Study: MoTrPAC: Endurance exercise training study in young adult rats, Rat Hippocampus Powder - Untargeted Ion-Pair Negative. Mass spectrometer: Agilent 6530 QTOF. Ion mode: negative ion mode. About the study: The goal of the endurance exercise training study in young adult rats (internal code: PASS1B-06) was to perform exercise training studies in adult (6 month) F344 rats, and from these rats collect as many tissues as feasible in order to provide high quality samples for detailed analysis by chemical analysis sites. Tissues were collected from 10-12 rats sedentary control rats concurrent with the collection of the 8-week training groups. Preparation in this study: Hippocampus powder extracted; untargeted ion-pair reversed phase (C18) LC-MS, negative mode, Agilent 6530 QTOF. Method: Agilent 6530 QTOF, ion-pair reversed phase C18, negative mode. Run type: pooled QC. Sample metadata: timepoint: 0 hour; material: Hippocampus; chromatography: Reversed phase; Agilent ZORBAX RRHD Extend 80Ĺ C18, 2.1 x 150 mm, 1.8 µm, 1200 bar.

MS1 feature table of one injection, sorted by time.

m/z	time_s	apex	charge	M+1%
936.078	840	1.1e3	-	-
915.036	840	1.0e3	-	-
806.060	840	1.0e3	-	-
1099.045	841	1.4e3	-	-
1067.048	841	1.3e3	-	-
997.040	841	1.2e3	-	-
758.055	841	1.2e3	-	-
407.267	841	1.1e3	-	-
1081.715	842	4.2e3	-	-
1189.058	842	1.8e3	-	-
1171.056	842	1.4e3	-	-
401.338	842	1.3e3	-	-
940.027	842	1.2e3	1	64
1093.061	842	1.1e3	-	-
842.048	842	1.1e3	-	-
888.091	842	1.1e3	-	-
868.055	843	1.9e3	-	-
862.047	843	1.1e3	-	-
951.037	843	1.1e3	-	-
1089.045	844	1.5e3	-	-
1113.056	844	1.4e3	-	-
1081.049	844	1.4e3	1	67
1017.044	844	1.2e3	-	-
1162.050	844	1.2e3	-	-
1166.694	845	4.0e3	-	-
572.311	845	2.0e3	-	-
1133.050	845	1.8e3	-	-
1147.055	845	1.8e3	-	-
1049.035	845	1.5e3	1	65
1153.062	845	1.5e3	-	-
1185.067	845	1.4e3	-	-
1069.049	845	1.4e3	-	-
1095.063	845	1.3e3	-	-
1127.059	845	1.3e3	-	-
512.306	845	1.2e3	-	-
1037.045	845	1.1e3	-	-
760.027	845	1.1e3	-	-
1019.053	845	1.0e3	-	-
961.035	845	1.0e3	-	-
1001.037	845	9.7e2	-	-
1149.045	846	2.3e3	-	-
1181.061	846	1.8e3	1	69
1079.051	846	1.6e3	-	-
1167.057	846	1.6e3	1	72
1175.064	846	1.5e3	-	-
974.050	846	1.4e3	-	-
1177.065	846	1.4e3	-	-
1066.064	846	1.4e3	-	-
1105.050	846	1.3e3	-	-
1118.069	846	1.2e3	-	-
1028.042	846	1.1e3	-	-
999.038	846	9.7e2	-	-
935.026	846	9.7e2	-	-
391.288	847	1.9e3	-	-
1041.042	847	1.8e3	1	70
1111.029	847	1.7e3	-	-
1157.051	847	1.7e3	-	-
1187.054	847	1.7e3	-	-
1071.046	847	1.4e3	1	86
987.049	847	1.2e3	-	-
939.018	847	1.2e3	-	-
1115.056	848	2.5e3	-	-
953.035	848	2.1e3	-	-
1179.053	848	2.0e3	-	-
1123.023	848	2.0e3	-	-
1038.024	848	1.9e3	-	-
1089.019	848	1.9e3	-	-
1083.038	848	1.8e3	1	79
1109.048	848	1.8e3	1	80
1117.049	848	1.7e3	-	-
1135.054	848	1.7e3	-	-
1107.051	848	1.5e3	-	-
1061.046	848	1.4e3	-	-
1057.046	848	1.4e3	-	-
1174.066	848	1.3e3	-	-
1024.051	848	1.2e3	-	-
1006.052	848	1.2e3	-	-
1030.051	848	1.1e3	1	101
1068.068	848	1.1e3	-	-
494.294	848	1.1e3	-	-
1098.062	848	1.1e3	-	-
1074.051	848	1.1e3	-	-
1012.056	848	1.0e3	-	-
977.050	848	1.0e3	-	-
946.052	848	9.8e2	-	-
934.044	848	9.8e2	-	-
1161.050	849	1.9e3	-	-
472.256	849	1.9e3	-	-
1151.056	849	1.8e3	-	-
1137.045	849	1.8e3	-	-
1096.058	849	1.7e3	-	-
1163.049	849	1.7e3	-	-
1075.041	849	1.7e3	-	-
1143.043	849	1.6e3	-	-
1065.043	849	1.5e3	-	-
302.231	849	1.4e3	-	-
1198.061	849	1.4e3	-	-
1094.056	849	1.3e3	-	-
1018.047	849	1.3e3	-	-
544.279	849	1.3e3	-	-
1048.058	849	1.2e3	-	-
950.042	849	1.1e3	-	-
1005.032	849	1.1e3	-	-
1175.037	850	2.1e3	-	-
1141.034	850	2.0e3	-	-
1091.039	850	1.8e3	-	-
1155.029	850	1.8e3	-	-
1147.037	850	1.8e3	-	-
1079.027	850	1.7e3	-	-
1027.028	850	1.5e3	-	-
1062.045	850	1.5e3	-	-
1037.027	850	1.4e3	-	-
1082.055	850	1.4e3	-	-
973.027	850	1.3e3	-	-
1047.022	850	1.3e3	-	-
1063.033	850	1.3e3	-	-
1014.026	850	1.2e3	-	-
1003.019	850	1.2e3	-	-
1026.043	850	1.0e3	-	-
854.034	850	1.0e3	-	-
911.748	851	4.1e3	-	-
826.784	851	3.9e3	-	-
571.843	851	2.5e3	-	-
1038.011	851	2.0e3	-	-
1193.039	851	1.9e3	-	-
1183.039	851	1.8e3	-	-
1129.027	851	1.7e3	-	-
1119.041	851	1.6e3	-	-
1052.044	851	1.3e3	1	103
961.016	851	1.2e3	-	-
1013.019	851	1.1e3	-	-
528.465	851	9.8e2	-	-
1123.007	852	2.3e3	-	-
1173.031	852	1.9e3	-	-
1093.032	852	1.5e3	-	-
1049.023	852	1.5e3	-	-
1069.027	852	1.5e3	-	-
1121.029	852	1.4e3	-	-
1011.019	852	1.4e3	-	-
993.015	852	1.2e3	-	-
989.014	852	1.1e3	-	-
469.278	852	1.0e3	-	-
656.820	853	2.8e3	-	-
1169.026	853	2.0e3	-	-
1114.045	853	1.9e3	-	-
1161.028	853	1.9e3	-	-
1171.033	853	1.8e3	-	-
1135.024	853	1.8e3	-	-
1103.020	853	1.8e3	-	-
1157.027	853	1.7e3	1	64
1107.034	853	1.6e3	-	-
1190.057	853	1.6e3	-	-
1029.026	853	1.4e3	-	-
1011.034	853	1.2e3	-	-
971.023	853	1.2e3	-	-
964.037	853	1.2e3	-	-
933.032	853	1.1e3	-	-
999.019	853	1.1e3	-	-
966.996	853	1.1e3	-	-
586.319	853	1.0e3	-	-
946.034	853	9.9e2	-	-
1131.042	854	2.0e3	-	-
1185.043	854	2.0e3	-	-
1139.055	854	1.9e3	-	-
1111.053	854	1.7e3	-	-
1134.058	854	1.5e3	-	-
972.050	854	1.3e3	-	-
994.036	854	1.2e3	-	-
471.255	855	4.3e3	-	-
739.383	855	2.2e3	-	-
717.401	855	2.1e3	-	-
391.282	855	2.0e3	-	-
1197.037	855	2.0e3	-	-
1194.033	855	1.8e3	-	-
1165.022	855	1.8e3	-	-
1174.042	855	1.8e3	-	-
1105.032	855	1.7e3	-	-
1146.047	855	1.7e3	-	-
1041.020	855	1.6e3	1	97
1016.019	855	1.6e3	-	-
1117.031	855	1.5e3	-	-
824.357	855	1.5e3	-	-
1007.017	855	1.2e3	-	-
963.036	855	1.1e3	-	-
141.015	855	1.0e3	-	-
987.024	855	9.9e2	-	-
1086.039	856	1.9e3	-	-
1124.042	856	1.9e3	-	-
1176.057	856	1.9e3	-	-
1118.052	856	1.8e3	-	-
1164.047	856	1.8e3	-	-
1148.047	856	1.8e3	-	-
1162.058	856	1.8e3	-	-
1127.036	856	1.8e3	-	-
640.393	856	1.7e3	-	-
1168.039	856	1.7e3	-	-
990.017	856	1.6e3	-	-
1028.052	856	1.3e3	-	-
1000.040	856	1.3e3	-	-
1030.038	856	1.3e3	-	-
959.026	856	1.3e3	1	81
1025.038	856	1.2e3	-	-
975.017	856	1.2e3	-	-
956.014	856	1.1e3	-	-
926.040	856	1.0e3	-	-
962.029	856	1.0e3	-	-
996.725	857	3.9e3	-	-
486.867	857	2.1e3	-	-
598.337	857	2.0e3	-	-
1077.033	857	1.9e3	-	-
494.285	857	1.9e3	-	-
1137.024	857	1.8e3	1	72
1060.024	857	1.8e3	-	-
540.369	857	1.8e3	-	-
1043.041	857	1.8e3	-	-
1074.035	857	1.8e3	1	90
1136.041	857	1.7e3	-	-
1080.047	857	1.6e3	-	-
1110.031	857	1.6e3	-	-
1073.032	857	1.6e3	-	-
1097.037	857	1.6e3	-	-
1064.035	857	1.6e3	-	-
1036.049	857	1.5e3	-	-
1054.045	857	1.5e3	-	-
1033.014	857	1.5e3	-	-
1004.033	857	1.4e3	-	-
1032.043	857	1.4e3	-	-
434.280	857	1.4e3	-	-
868.054	857	1.4e3	-	-
1042.046	857	1.3e3	-	-
992.031	857	1.2e3	-	-
481.295	857	1.1e3	-	-
469.020	857	1.1e3	-	-
928.027	857	1.0e3	-	-
1195.031	858	2.1e3	-	-
1066.025	858	2.0e3	1	82
1189.025	858	1.9e3	-	-
1121.045	858	1.9e3	1	94
1177.036	858	1.9e3	-	-
1098.041	858	1.8e3	1	95
986.018	858	1.8e3	-	-
1188.046	858	1.8e3	-	-
1039.017	858	1.6e3	-	-
1102.028	858	1.6e3	-	-
1081.026	858	1.5e3	-	-
1097.020	858	1.5e3	-	-
1048.037	858	1.5e3	-	-
1160.046	858	1.5e3	-	-
997.012	858	1.5e3	-	-
995.028	858	1.4e3	-	-
1051.013	858	1.3e3	-	-
970.033	858	1.3e3	-	-
231.939	858	1.3e3	-	-
949.005	858	9.9e2	-	-
1163.024	859	2.2e3	-	-
1022.024	859	2.0e3	-	-
1191.032	859	1.9e3	-	-
1112.033	859	1.8e3	1	89
1142.040	859	1.7e3	-	-
494.323	859	1.7e3	-	-
1150.045	859	1.7e3	-	-
1104.040	859	1.7e3	-	-
1149.027	859	1.7e3	-	-
1170.045	859	1.7e3	-	-
1152.058	859	1.6e3	-	-
1114.061	859	1.6e3	-	-
1159.024	859	1.5e3	-	-
1006.021	859	1.5e3	-	-
1015.013	859	1.5e3	-	-
1046.023	859	1.4e3	-	-
988.017	859	1.4e3	-	-
1010.042	859	1.4e3	-	-
972.022	859	1.3e3	1	96
546.260	859	1.1e3	-	-
1019.035	859	1.1e3	-	-
115.920	859	1.1e3	-	-
1126.041	860	2.0e3	-	-
1173.043	860	1.7e3	-	-
966.020	860	1.6e3	-	-
940.011	860	1.5e3	-	-
932.014	860	1.2e3	-	-
963.014	860	1.2e3	-	-
946.011	860	1.0e3	-	-
1196.048	861	2.0e3	-	-
472.252	861	1.9e3	-	-
1054.024	861	1.5e3	-	-
719.506	861	1.5e3	-	-
1083.018	861	1.4e3	-	-
1023.012	861	1.4e3	-	-
1047.010	861	1.2e3	-	-
927.004	861	1.1e3	-	-
764.501	862	4.0e3	-	-
429.146	862	3.8e3	-	-
673.407	862	3.2e3	-	-
467.278	862	3.0e3	-	-
1029.926	862	2.8e3	-	-
750.389	862	2.2e3	-	-
1182.046	862	2.0e3	-	-
1114.901	862	1.9e3	-	-
573.307	862	1.9e3	-	-
1176.032	862	1.9e3	-	-
1026.013	862	1.7e3	-	-
1115.017	862	1.6e3	-	-
1192.035	862	1.6e3	-	-
1140.043	862	1.6e3	-	-
542.310	862	1.6e3	-	-
1087.037	862	1.6e3	-	-
1058.018	862	1.5e3	-	-
976.022	862	1.5e3	-	-
556.273	862	1.5e3	-	-
1094.027	862	1.5e3	-	-
1183.017	862	1.5e3	-	-
1107.015	862	1.4e3	-	-
1010.022	862	1.3e3	-	-
407.257	862	1.3e3	-	-
1187.131	862	1.2e3	-	-
1031.009	862	1.2e3	-	-
954.030	862	9.6e2	-	-
859.975	863	4.4e3	-	-
1148.093	863	3.3e3	1	51
944.963	863	2.9e3	-	-
755.233	863	2.7e3	1	35
468.278	863	2.4e3	-	-
670.252	863	2.1e3	-	-
925.178	863	2.1e3	-	-
840.203	863	2.1e3	-	-
1130.033	863	2.1e3	-	-
1128.037	863	1.7e3	-	-
1062.022	863	1.7e3	-	-
1116.038	863	1.7e3	-	-
1008.022	863	1.6e3	-	-
1143.011	863	1.5e3	-	-
1050.043	863	1.5e3	-	-
978.028	863	1.3e3	-	-
749.516	863	1.1e3	-	-
497.304	863	1.1e3	-	-
544.273	864	2.3e3	-	-
1146.040	864	1.8e3	-	-
1134.043	864	1.8e3	-	-
1196.031	864	1.8e3	-	-
1084.038	864	1.7e3	-	-
1118.024	864	1.7e3	1	80
1138.052	864	1.6e3	-	-
485.274	864	1.5e3	-	-
1095.133	864	1.5e3	-	-
998.026	864	1.4e3	-	-
964.020	864	1.2e3	-	-
914.017	864	1.2e3	-	-
1021.014	864	1.1e3	-	-
1090.044	865	1.8e3	-	-
1147.015	865	1.8e3	-	-
1180.050	865	1.8e3	1	86
546.270	865	1.2e3	-	-
1061.025	865	1.2e3	-	-
982.018	866	2.1e3	-	-
1064.014	866	1.9e3	-	-
512.299	866	1.8e3	-	-
1184.040	866	1.7e3	-	-
1076.031	866	1.7e3	-	-
1108.026	866	1.6e3	-	-
1150.029	866	1.6e3	-	-
1072.026	866	1.5e3	-	-
1139.015	866	1.4e3	-	-
491.315	866	1.2e3	-	-
542.301	866	1.2e3	-	-
963.024	866	1.1e3	-	-
467.099	867	4.0e3	-	-
552.074	867	3.7e3	-	-
637.050	867	3.5e3	-	-
722.024	867	3.5e3	-	-
857.995	867	3.1e3	-	-
807.003	867	2.5e3	-	-
1092.033	867	1.9e3	-	-
1170.023	867	1.9e3	-	-
1070.027	867	1.9e3	-	-
1144.031	867	1.8e3	-	-
1104.021	867	1.8e3	-	-
1174.024	867	1.8e3	-	-
1078.012	867	1.8e3	-	-
1172.040	867	1.7e3	-	-
1164.030	867	1.7e3	-	-
1192.048	867	1.7e3	-	-
996.013	867	1.5e3	-	-
1017.019	867	1.5e3	-	-
994.017	867	1.5e3	-	-
1082.031	867	1.4e3	-	-
1080.032	867	1.3e3	-	-
1056.027	867	1.3e3	-	-
595.300	867	1.3e3	-	-
504.373	867	1.0e3	-	-
995.006	867	1.0e3	-	-
464.123	867	1.0e3	-	-
484.269	868	3.7e3	-	-
494.317	868	3.0e3	-	-
1156.035	868	1.8e3	-	-
1158.026	868	1.8e3	-	-
1178.029	868	1.8e3	-	-
1148.017	868	1.8e3	-	-
1128.025	868	1.7e3	-	-
1062.002	868	1.6e3	-	-
